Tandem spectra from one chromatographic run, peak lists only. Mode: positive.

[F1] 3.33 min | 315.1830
'299.1539' '100' / '285.1384' '36' / '284.1292' '42' / '270.1201' '30' / '257.1153' '32'
'193.0873' '29' / '158.0921' '41' / '157.0909' '31' / '99.9012' '38' / '51.9392' '40'

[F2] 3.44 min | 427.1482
'427.1516' '100' / '394.9138' '7' / '387.7177' '4' / '331.2168' '16' / '330.2443' '3'
'330.2109' '7' / '318.8642' '5' / '270.0700' '3' / '239.1047' '3' / '73.0276' '13'

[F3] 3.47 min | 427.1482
'331.2122' '40' / '330.2097' '39' / '316.1864' '50' / '315.1860' '100' / '299.1558' '23'
'286.8062' '16' / '199.1271' '15' / '143.0819' '12' / '100.0773' '20' / '81.0330' '22'

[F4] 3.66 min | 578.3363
'578.3398' '5' / '538.9866' '59' / '525.7812' '32' / '455.9674' '24' / '191.0921' '21'
'133.0843' '21' / '132.0732' '27' / '106.9494' '13' / '103.0398' '31' / '89.0593' '100'

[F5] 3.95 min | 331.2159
'331.2143' '100' / '287.1596' '28' / '285.1891' '14' / '227.0813' '23' / '223.1095' '37'
'193.0146' '16' / '147.0799' '25' / '137.0971' '16' / '72.9384' '18' / '55.9344' '12'

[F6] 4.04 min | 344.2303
'330.2133' '38' / '329.1995' '81' / '316.1883' '73' / '315.1854' '100' / '314.1761' '19'
'198.1286' '18' / '185.1209' '19' / '179.9530' '24' / '158.1001' '18' / '105.0009' '20'

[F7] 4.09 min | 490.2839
'473.2518' '18' / '451.1620' '33' / '179.1188' '17' / '178.0460' '23' / '177.1104' '18'
'140.9613' '24' / '133.0860' '100' / '131.0712' '31' / '103.0374' '17' / '89.0588' '24'

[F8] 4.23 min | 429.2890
'429.2886' '14' / '372.2521' '38' / '371.2471' '100' / '316.1953' '5' / '232.1633' '6'
'174.1270' '11' / '158.0962' '6' / '145.0838' '11' / '89.0589' '20' / '84.9613' '12'

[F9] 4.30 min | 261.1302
'257.1614' '81' / '249.0589' '60' / '244.9529' '88' / '232.0414' '33' / '228.7926' '29'
'140.9128' '100' / '83.0488' '20'

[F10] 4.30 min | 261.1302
'242.1402' '68' / '221.1121' '92' / '220.1138' '100' / '184.0869' '36' / '171.1039' '31'
'158.0982' '91' / '146.0717' '36' / '135.1162' '47' / '84.0582' '31' / '51.9389' '52'

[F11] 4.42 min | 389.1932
'292.8107' '27' / '278.0929' '38' / '262.1147' '44' / '210.1391' '31' / '159.0322' '100'
'151.0767' '62' / '132.0797' '58' / '109.0649' '36' / '84.9588' '32' / '82.9813' '63'

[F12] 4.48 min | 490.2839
'339.9876' '35' / '263.1280' '32' / '233.8516' '100' / '148.0400' '49' / '119.0871' '43'
'103.0398' '94' / '95.0490' '48' / '89.0581' '44'

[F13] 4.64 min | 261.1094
'244.8606' '49' / '217.8574' '66' / '214.2171' '76' / '212.8703' '37' / '184.9424' '27'
'172.8646' '27' / '166.1115' '100' / '155.8558' '62' / '111.0457' '50' / '88.0752' '25'

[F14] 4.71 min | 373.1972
'373.1927' '60' / '357.1692' '22' / '355.8127' '69' / '339.1956' '86' / '336.8595' '94'
'314.2084' '29' / '311.2086' '27' / '288.8679' '100' / '283.1996' '71' / '252.1133' '29'

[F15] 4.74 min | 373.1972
'373.1957' '100' / '357.2014' '39' / '300.8182' '34' / '299.0749' '73' / '270.8272' '39'
'261.9799' '30' / '245.8676' '37' / '230.8901' '76' / '176.1134' '27' / '83.0851' '51'

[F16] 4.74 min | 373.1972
'274.1437' '100' / '184.1082' '57' / '165.0719' '48' / '132.9192' '31' / '131.0867' '37'
'93.0679' '67' / '85.0656' '41' / '84.9585' '31' / '82.0132' '38' / '56.0485' '85'

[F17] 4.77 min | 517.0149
'517.0209' '100' / '502.2837' '19' / '473.0646' '19' / '318.8139' '17' / '177.1130' '82'
'134.0880' '16' / '133.0864' '73' / '99.9862' '33' / '89.0608' '32' / '87.0467' '30'

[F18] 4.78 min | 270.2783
'270.2764' '54' / '252.9094' '8' / '225.1613' '26' / '215.0923' '25' / '212.2426' '13'
'211.1091' '16' / '207.1091' '18' / '131.0836' '19' / '71.0860' '9' / '58.0660' '100'

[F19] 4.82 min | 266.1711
'250.1743' '91' / '197.0958' '10' / '193.1003' '66' / '192.9298' '19' / '186.9795' '20'
'158.0951' '88' / '145.9740' '56' / '89.0591' '28' / '73.0641' '33' / '71.0862' '100'

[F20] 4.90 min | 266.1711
'266.1725' '37' / '248.8684' '58' / '241.9373' '97' / '238.8289' '39' / '227.9619' '30'
'194.8786' '46' / '167.0851' '78' / '147.0792' '41' / '121.0996' '36' / '73.0270' '100'

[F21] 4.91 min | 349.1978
'213.1244' '100' / '205.1242' '69' / '180.1429' '58' / '180.0858' '59' / '172.1184' '41'
'137.0935' '53' / '135.0829' '61' / '133.0992' '43' / '93.0690' '39' / '56.9643' '98'

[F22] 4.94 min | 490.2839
'476.2688' '100' / '449.2885' '40' / '434.2586' '42' / '429.1976' '44' / '315.1861' '43'
'198.1277' '76' / '185.1166' '32' / '184.1151' '43' / '174.8984' '36' / '157.0881' '69'

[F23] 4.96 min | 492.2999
'492.3012' '100' / '462.2516' '1' / '449.7221' '2' / '432.0635' '2' / '335.2130' '2'
'175.1287' '5' / '58.9600' '2'

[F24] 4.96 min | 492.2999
'477.2733' '70' / '476.2673' '100' / '462.2554' '57' / '447.2306' '42' / '446.2169' '70'
'444.2406' '46' / '421.2057' '53' / '371.2410' '34' / '355.2191' '51' / '317.1948' '47'

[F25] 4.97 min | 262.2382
'245.1201' '30' / '237.1406' '32' / '218.1897' '5' / '218.1423' '100' / '214.2153' '51'
'201.8833' '50' / '188.9231' '28' / '172.8691' '22'

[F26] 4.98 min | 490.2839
'478.2761' '41' / '477.2686' '29' / '474.2928' '100' / '465.3085' '47' / '464.3004' '85'
'449.2770' '38' / '371.2410' '26' / '303.0670' '32' / '89.0585' '53' / '70.0381' '36'

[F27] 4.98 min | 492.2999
'492.3005' '100' / '476.2658' '4' / '445.8543' '2' / '437.1445' '3' / '436.2368' '5'
'417.0988' '4' / '407.1292' '6' / '315.1838' '6' / '264.1258' '6' / '158.9634' '3'

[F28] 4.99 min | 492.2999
'492.3022' '100' / '478.2777' '11' / '477.2662' '14' / '476.2690' '11' / '464.3077' '36'
'438.2377' '18' / '437.2370' '22' / '436.2430' '10' / '371.2434' '12' / '155.1153' '11'

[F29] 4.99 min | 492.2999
'476.2677' '95' / '462.2501' '56' / '449.2807' '50' / '448.2710' '39' / '447.2276' '38'
'421.2210' '37' / '417.2354' '28' / '371.2453' '36' / '289.1356' '31' / '198.1278' '100'

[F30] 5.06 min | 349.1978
'285.1891' '28' / '232.9000' '41' / '185.1296' '27' / '171.1164' '100' / '157.0981' '36'
'137.0976' '29' / '135.0802' '36' / '122.0661' '39' / '81.0679' '35' / '71.0486' '38'

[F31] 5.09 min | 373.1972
'356.1876' '50' / '346.2078' '34' / '328.2018' '100' / '287.1953' '74' / '275.1284' '64'
'229.0768' '42' / '133.1002' '63' / '113.0070' '57' / '103.0402' '71' / '85.0658' '48'

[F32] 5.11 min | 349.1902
'349.1873' '100' / '333.2078' '23' / '307.1393' '18' / '289.1765' '23' / '271.2113' '21'
'219.1732' '21' / '195.1172' '27' / '185.1321' '17' / '179.1045' '29' / '116.0712' '21'

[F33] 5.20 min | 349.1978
'237.1351' '23' / '227.1765' '30' / '225.1621' '25' / '211.1126' '36' / '190.1288' '43'
'174.1295' '33' / '164.0815' '25' / '158.0932' '30' / '119.0844' '100' / '74.0969' '33'

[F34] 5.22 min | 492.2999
'477.2700' '70' / '476.2663' '94' / '463.2568' '38' / '461.2440' '44' / '341.2012' '44'
'319.1779' '47' / '184.1103' '30' / '171.1055' '37' / '162.0906' '40' / '158.0947' '100'

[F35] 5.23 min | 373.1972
'373.1968' '100' / '358.7916' '16' / '355.1907' '18' / '331.1894' '19' / '329.2066' '38'
'259.0298' '23' / '255.1957' '14' / '199.1452' '14' / '177.1096' '38' / '146.1161' '17'

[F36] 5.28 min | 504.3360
'504.3385' '100' / '497.0777' '7' / '488.2392' '9' / '428.6947' '6' / '332.2191' '12'
'331.2179' '13' / '291.1859' '13' / '198.1317' '4' / '111.0420' '8' / '103.0374' '17'

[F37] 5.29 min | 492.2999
'492.3034' '100' / '475.0775' '37' / '472.4074' '29' / '398.8537' '7' / '334.9254' '13'
'331.2650' '40' / '236.0182' '10' / '158.9646' '23' / '89.0588' '13' / '84.9716' '51'

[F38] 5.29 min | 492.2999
'492.3045' '100' / '476.2715' '26' / '474.2841' '59' / '465.3083' '82' / '437.2340' '70'
'311.1295' '33' / '269.1318' '26' / '236.1403' '35' / '230.9108' '28' / '114.1014' '28'

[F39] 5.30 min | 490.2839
'475.0832' '44' / '461.9349' '20' / '457.2809' '49' / '448.1774' '55' / '407.1190' '100'
'368.2079' '71' / '133.0877' '21' / '115.9580' '67' / '89.0601' '75' / '87.0418' '45'

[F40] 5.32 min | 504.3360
'504.3349' '100' / '461.1411' '21' / '448.2732' '51' / '393.1620' '28' / '198.1268' '36'
'183.0042' '45' / '133.0878' '26' / '103.0399' '28' / '73.0650' '52' / '73.0266' '38'

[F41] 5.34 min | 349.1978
'333.2038' '70' / '283.1638' '56' / '267.1696' '97' / '261.1647' '96' / '255.2107' '47'
'245.1019' '60' / '241.1557' '76' / '241.0383' '100' / '211.1471' '80' / '81.0691' '81'

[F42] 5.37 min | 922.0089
'922.0099' '100' / '903.8878' '2' / '789.9795' '3' / '677.9667' '6' / '565.9701' '5'
'449.9200' '4' / '221.1363' '7' / '133.0838' '14' / '65.0205' '8'

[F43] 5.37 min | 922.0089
'922.0051' '100' / '790.9973' '32' / '789.9857' '31' / '679.9582' '22' / '677.9705' '26'
'676.9719' '22' / '566.9464' '29' / '542.2688' '32' / '321.9292' '19' / '204.0264' '23'

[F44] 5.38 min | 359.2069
'359.2088' '100' / '305.1629' '61' / '299.2038' '29' / '270.2787' '69' / '255.0969' '35'
'231.1590' '34' / '191.0691' '50' / '168.0718' '26' / '165.0872' '39' / '89.0594' '61'

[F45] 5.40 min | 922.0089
'922.0138' '100' / '789.9941' '5' / '708.1386' '6' / '677.9790' '14' / '677.8731' '7'
'604.9228' '5' / '565.0562' '6' / '249.9042' '6' / '229.9196' '5' / '141.0533' '19'

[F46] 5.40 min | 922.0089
'922.0117' '100' / '789.9937' '46' / '677.9767' '20' / '657.9724' '13' / '565.9589' '30'
'321.9273' '15' / '319.9333' '23' / '309.9715' '17' / '229.9206' '22' / '73.0271' '14'

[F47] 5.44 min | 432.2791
'350.8426' '16' / '329.3625' '3' / '309.1521' '7' / '292.0855' '53' / '280.0842' '36'
'212.8392' '66' / '167.1089' '7' / '91.0572' '12' / '89.0608' '100' / '87.0429' '54'

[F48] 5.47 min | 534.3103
'305.1375' '35' / '303.1484' '36' / '281.0984' '81' / '211.0832' '29' / '199.1283' '52'
'183.1098' '42' / '144.0899' '29' / '103.0381' '36' / '89.0585' '43' / '87.0453' '100'

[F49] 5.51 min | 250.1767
'235.1378' '66' / '192.8708' '31' / '179.0855' '27' / '166.0684' '20' / '159.1106' '16'
'154.0764' '100' / '145.0882' '48' / '133.0761' '71' / '131.0869' '52' / '103.0625' '17'

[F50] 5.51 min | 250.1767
'165.0695' '22' / '141.0693' '23' / '116.9443' '22' / '100.9487' '71' / '65.0383' '100'
'56.9656' '70'

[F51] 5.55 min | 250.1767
'223.1091' '82' / '209.8733' '40' / '178.0771' '21' / '174.8777' '71' / '160.9306' '59'
'156.0885' '53' / '154.0763' '46' / '137.0780' '42' / '117.0569' '40' / '77.0388' '100'

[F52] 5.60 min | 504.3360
'489.8258' '3' / '488.2380' '3' / '427.0761' '5' / '348.2479' '11' / '347.2456' '20'
'175.1311' '14' / '174.1272' '100' / '133.0634' '3' / '130.0651' '5' / '89.0616' '10'

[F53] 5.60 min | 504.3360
'413.2565' '9' / '347.2500' '22' / '331.2118' '7' / '221.1055' '4' / '175.1299' '32'
'174.1281' '100' / '158.0976' '10' / '132.0799' '9' / '89.0588' '4' / '86.9079' '7'

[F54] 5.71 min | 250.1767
'211.1506' '40' / '211.1080' '100' / '206.9789' '39' / '204.9213' '44' / '194.0540' '60'
'192.0737' '64' / '160.9160' '28' / '145.8586' '30' / '137.1306' '36' / '104.1047' '38'

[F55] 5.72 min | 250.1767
'106.0672' '100' / '91.0538' '5' / '66.9865' '51' / '66.9695' '30' / '60.0811' '83'

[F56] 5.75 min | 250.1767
'212.8915' '51' / '204.0780' '92' / '196.1210' '21' / '182.1481' '3' / '182.1067' '100'
'178.8803' '14' / '143.0482' '17' / '117.0715' '74' / '105.0698' '97'

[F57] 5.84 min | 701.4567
'701.4557' '100' / '672.4076' '22' / '670.2360' '13' / '668.3667' '11' / '544.3574' '6'
'443.2395' '11' / '389.0242' '3' / '372.2470' '20' / '371.2487' '48' / '365.0999' '17'

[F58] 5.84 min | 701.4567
'701.4531' '16' / '645.2860' '8' / '618.8956' '2' / '589.3409' '3' / '499.8005' '6'
'393.1265' '4' / '372.2496' '23' / '371.2477' '100' / '332.2173' '5' / '67.0152' '7'

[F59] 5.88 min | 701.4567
'701.4595' '100' / '622.4039' '15' / '373.2517' '7' / '372.2583' '11' / '371.2478' '59'
'357.1617' '7' / '343.1820' '9' / '286.8530' '8' / '284.3290' '5' / '198.1231' '9'

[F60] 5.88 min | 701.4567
'701.4642' '14' / '545.2953' '4' / '372.2501' '20' / '371.2479' '100' / '368.1942' '3'
'199.1327' '5' / '198.1295' '3' / '175.1284' '4' / '87.0437' '9' / '58.9606' '11'

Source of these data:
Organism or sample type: Tolypocladium inflatum
Instrument: 6545 Q-TOF LC/MS
Preparation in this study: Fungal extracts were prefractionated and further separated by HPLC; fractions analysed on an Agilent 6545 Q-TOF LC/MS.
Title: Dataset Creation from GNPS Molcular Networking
